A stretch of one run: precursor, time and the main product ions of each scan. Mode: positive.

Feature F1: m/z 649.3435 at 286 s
> 20 %	649.351	647.340	612.304	611.305	461.236	441.212	415.232	397.223	337.105	335.182	245.139	227.129	213.112	171.101

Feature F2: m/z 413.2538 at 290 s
> 20 %	413.254	411.267	399.244	397.228	379.249	227.124	223.136	209.116	205.122	183.097	171.102	163.114	141.091	99.043

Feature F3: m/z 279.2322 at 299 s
> 20 %	279.230	191.088	179.104	127.111	125.059	95.086
5–20 %	263.124	261.213	251.064	237.149	195.138	129.065	128.120	124.085

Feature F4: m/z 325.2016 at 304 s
> 20 %	307.226	307.194	305.186	291.193	289.180	211.132	193.121	179.103	165.090	155.108	151.076	139.111	109.102	99.080

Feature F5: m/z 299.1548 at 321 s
> 20 %	281.149
5–20 %	297.175	282.151	280.170	279.166	264.144	263.142	185.084	165.085	155.073	151.076	137.064	99.059	95.064

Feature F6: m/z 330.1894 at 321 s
> 20 %	295.159	279.170	149.027
5–20 %	313.165	297.178	293.147	278.153	277.156	195.095	189.072	151.076	137.101	125.068	105.010

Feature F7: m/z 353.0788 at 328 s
> 20 %	353.081	342.250	335.260	335.218	333.199	333.180	319.265	252.166	251.165	144.083	137.095	125.101	113.095	103.074

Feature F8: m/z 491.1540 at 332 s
> 20 %	334.096
5–20 %	475.105	335.167	335.101	179.004	160.989	149.059	105.033
≤ 5 %	476.109	287.151	233.076	163.116	150.063	135.116

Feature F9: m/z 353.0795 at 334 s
> 20 %	353.079	351.212	336.224	315.197	291.190	288.197	231.181	193.123	177.131	163.149	163.074	161.135	123.082	101.061

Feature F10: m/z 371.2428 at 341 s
> 20 %	371.246	207.167	200.174	151.039	149.060	125.095	97.099
5–20 %	369.273	275.199	193.163	189.115	154.145	139.116	127.111

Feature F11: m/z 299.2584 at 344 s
> 20 %	299.260	280.230	261.224	257.248	257.151	227.059	181.159	155.143	125.095	123.118	121.102	109.101	95.087	93.070

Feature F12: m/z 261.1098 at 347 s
> 20 %	261.112
5–20 %	246.196	245.219	245.078	242.152	240.149	229.115	227.162	217.154	186.096	183.139	183.106	111.115	102.986

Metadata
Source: Homo sapiens
Acquired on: maXis
Preparation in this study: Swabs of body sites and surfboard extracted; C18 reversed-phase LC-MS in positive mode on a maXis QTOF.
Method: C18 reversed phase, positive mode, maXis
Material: skin swab: Head
Study: Surferbiome Ireland
Keywords: surfer, american gut
MassIVE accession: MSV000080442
